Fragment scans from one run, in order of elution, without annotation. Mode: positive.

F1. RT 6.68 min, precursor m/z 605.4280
MZ	height
602.463	5.5
585.093	4.1
576.645	5.2
547.373	4.3
494.136	5.4
408.965	5.0
336.927	14.5
284.816	8.9
264.933	6.2
254.913	4.5
226.952	6.6
205.071	4.2
200.951	100.0
198.125	4.6
196.020	5.2
174.945	5.0
172.117	4.3
128.950	6.9

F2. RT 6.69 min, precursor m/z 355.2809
MZ	height
355.280	100.0
275.238	8.6
270.124	7.6
259.091	6.9
192.916	7.2
189.125	10.3
186.136	10.1
175.080	10.3
149.065	10.7
148.119	8.4
140.098	7.2
133.100	8.2
133.071	8.6
123.121	10.7
115.060	9.3
111.061	7.8
105.037	9.9
97.049	13.9
97.002	10.3
85.010	8.6
79.055	7.4
77.007	8.6

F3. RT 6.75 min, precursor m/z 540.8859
MZ	height
538.525	7.6
453.311	4.2
376.171	6.3
337.125	4.3
336.922	7.2
311.289	19.9
309.284	5.1
292.886	4.0
292.066	7.2
285.292	8.3
284.292	22.4
271.011	4.4
270.891	5.7
270.007	5.1
257.262	8.7
256.263	17.8
221.173	7.1
202.956	4.4
200.953	100.0
158.963	11.6
154.965	4.8

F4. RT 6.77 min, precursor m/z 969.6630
MZ	height
857.382	7.8
835.673	17.5
756.556	9.5
693.805	7.8
680.874	9.7
634.793	13.0
511.699	8.2
483.167	7.6
462.763	10.4
436.873	11.3
430.912	12.8
430.847	8.2
417.235	8.7
394.904	9.7
388.851	8.0
362.923	18.8
352.920	11.5
226.952	100.0
200.952	32.5
158.963	32.0
128.955	9.3
90.978	15.1

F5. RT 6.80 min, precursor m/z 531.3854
MZ	height
531.388	100.0
529.811	3.6
482.207	3.1
479.318	3.2
475.267	3.1
465.177	3.8
461.173	3.6
379.211	4.8
329.188	3.3
302.855	4.0
294.872	3.9
284.266	11.4
283.262	36.7
267.112	4.3
243.251	3.8
242.251	3.1
226.948	6.0
200.948	9.1
190.927	2.9
170.962	3.3
159.961	2.9
83.089	6.2

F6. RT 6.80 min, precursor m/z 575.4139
MZ	height
575.414	100.0
573.426	7.2
573.345	6.7
572.451	8.4
437.231	9.1
437.192	10.8
427.314	9.7
422.838	6.1
393.170	6.3
355.244	9.7
321.303	9.5
302.866	8.4
300.958	8.9
293.137	6.8
286.838	5.7
239.095	7.0
237.129	6.5
200.953	18.6
178.126	5.9
148.954	7.4
119.087	5.7
90.974	7.6

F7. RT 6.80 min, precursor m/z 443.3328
MZ	height
443.330	100.0
441.316	6.9
439.911	4.0
415.212	3.9
376.312	4.7
369.218	4.3
349.224	3.4
341.014	3.0
284.848	4.4
257.150	3.4
228.193	6.6
202.225	5.3
197.114	6.0
191.145	3.6
128.953	10.0
109.099	3.2
79.054	4.9

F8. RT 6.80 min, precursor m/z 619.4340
MZ	height
619.434	61.4
558.014	42.9
541.010	16.4
540.009	100.0
477.985	14.9
475.993	31.0
455.996	12.8
415.973	14.8
414.958	17.1
413.982	14.6
393.973	40.8
389.772	13.1
373.924	11.2
354.938	14.1
350.953	12.8
346.795	12.1
331.954	14.4
290.929	16.8
289.127	11.4
225.992	12.2
200.960	12.9
123.999	11.7

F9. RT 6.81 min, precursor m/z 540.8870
MZ	height
537.329	4.8
491.228	4.1
317.164	4.2
312.303	11.7
311.295	22.6
294.860	5.3
293.178	6.0
291.159	4.1
284.294	20.8
283.260	23.3
281.121	5.5
274.277	7.6
257.261	4.1
256.261	37.5
239.130	4.2
226.950	9.0
203.070	4.6
200.952	100.0
153.100	6.4
135.007	5.7
105.035	5.3
88.075	7.0

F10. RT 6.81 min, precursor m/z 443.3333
MZ	height
443.336	100.0
441.286	7.2
378.250	8.3
341.007	4.4
304.851	5.1
232.078	4.4
223.187	7.4
211.145	5.7
185.057	6.5
177.164	9.2
175.014	7.4
172.975	3.5
103.976	6.5

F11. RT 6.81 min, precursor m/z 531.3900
MZ	height
531.384	100.0
529.520	6.0
529.379	8.7
529.264	5.2
455.302	4.8
401.364	7.7
390.243	4.8
358.835	4.7
356.309	8.1
348.815	4.7
297.286	6.6
284.266	25.7
283.262	67.5
257.264	4.8
243.256	4.4
226.881	5.2
200.954	14.3
184.889	5.2
148.036	5.6
132.991	6.0
128.954	9.4
90.976	10.4

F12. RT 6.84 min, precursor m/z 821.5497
MZ	height
821.559	25.9
766.601	5.4
765.604	5.3
764.609	6.1
640.610	15.2
596.920	5.4
505.277	5.4
505.186	5.0
488.022	4.8
446.909	10.6
401.927	5.3
354.893	4.8
348.906	6.1
336.328	5.1
226.950	9.8
200.956	9.0
185.077	9.8
184.072	100.0
158.961	6.8
146.981	7.7
137.987	5.3
90.976	6.6

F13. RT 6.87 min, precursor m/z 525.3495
MZ	height
525.351	100.0
523.603	31.7
522.598	48.4
478.207	9.9
461.171	9.7
393.048	14.7
325.025	9.7
320.958	10.2
320.864	16.5
318.214	17.3
311.301	17.0
293.144	15.2
283.266	59.4
253.876	22.3
252.880	67.3
242.255	10.7
232.125	11.8
220.960	12.6
210.182	10.2
205.049	11.0
93.070	15.4
90.977	12.3

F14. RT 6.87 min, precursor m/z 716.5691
MZ	height
695.807	16.6
518.495	19.7
505.234	11.9
442.889	11.4
378.915	60.6
377.246	27.7
358.093	11.9
320.860	21.2
311.934	17.9
310.926	91.7
310.266	12.2
265.267	15.3
264.268	100.0
252.264	21.8
243.939	11.4
242.937	17.6
200.955	67.6
184.074	31.6
174.953	60.4
158.963	31.6
135.122	15.0
90.977	20.2

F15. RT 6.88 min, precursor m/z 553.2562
MZ	height
553.257	100.0
551.634	13.6
550.632	34.5
486.378	3.3
465.249	3.8
420.178	3.0
419.187	11.1
313.287	4.2
313.179	3.8
283.259	8.5
282.281	5.6
265.271	7.0
264.264	18.7
236.236	3.0
216.919	6.2
202.901	4.5
175.030	2.9
158.970	3.5
148.032	3.0
120.969	3.1
99.119	3.8
95.088	3.0

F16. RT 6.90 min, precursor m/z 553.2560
MZ	height
553.255	100.0
551.644	9.0
551.352	1.8
550.634	11.1
513.464	1.8
493.337	2.4
420.188	1.8
419.179	9.2
409.198	1.8
312.293	1.9
292.204	2.1
269.271	2.1
265.273	3.5
264.269	8.9
252.268	4.6
223.061	2.2
216.920	1.9
199.131	2.1
128.952	3.3
90.976	1.8
83.062	2.4
80.948	1.9

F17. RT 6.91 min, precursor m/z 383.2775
MZ	height
383.276	100.0
285.183	9.2
184.892	10.6
182.890	7.7
127.039	12.2
107.964	7.7

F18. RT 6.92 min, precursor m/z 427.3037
MZ	height
427.303	40.3
386.258	4.2
357.140	4.3
301.140	4.3
235.132	5.5
226.953	4.6
193.200	7.1
189.020	11.6
184.893	4.4
179.011	4.4
158.964	52.8
90.978	100.0
81.070	4.2

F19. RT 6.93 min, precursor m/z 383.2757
MZ	height
383.275	100.0
341.158	7.3
340.251	9.5
338.342	10.0
318.209	8.3
317.205	8.3
315.348	8.8
293.140	11.0
237.112	9.8
163.070	9.5
151.082	14.7

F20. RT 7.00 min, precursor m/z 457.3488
MZ	height
457.349	100.0
455.359	5.7
455.275	4.0
417.213	5.1
383.187	3.7
369.312	7.2
318.992	3.6
301.142	4.7
257.263	5.5
228.233	12.2
184.885	13.8
183.104	5.0
123.114	7.2
102.089	5.1
95.084	6.7
90.978	4.1

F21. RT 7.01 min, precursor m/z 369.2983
MZ	height
369.298	100.0
367.399	7.4
337.202	6.2
302.142	6.9
278.117	5.8
230.161	7.1
202.899	6.9
185.890	8.0
184.890	22.5
173.131	5.8
162.995	7.6
161.012	6.9
109.100	8.9
96.083	7.3
94.038	5.7

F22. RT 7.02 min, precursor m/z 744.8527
MZ	height
404.910	7.0
362.926	5.3
336.928	41.7
226.948	10.1
201.950	4.1
200.951	100.0
184.073	15.4
90.977	4.2

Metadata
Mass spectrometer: maXis
Study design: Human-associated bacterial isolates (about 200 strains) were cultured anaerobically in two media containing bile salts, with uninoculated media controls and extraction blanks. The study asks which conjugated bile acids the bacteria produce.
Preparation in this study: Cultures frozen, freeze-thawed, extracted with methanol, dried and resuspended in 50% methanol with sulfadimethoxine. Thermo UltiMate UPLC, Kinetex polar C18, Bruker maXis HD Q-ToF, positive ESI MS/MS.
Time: 72 h anaerobic incubation
Strain: Propionibacterium acnes HL027PA1
Method: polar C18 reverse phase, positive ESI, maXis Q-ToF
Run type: medium control
Medium: fecal culture medium with bile salts
Extract: methanol
Study: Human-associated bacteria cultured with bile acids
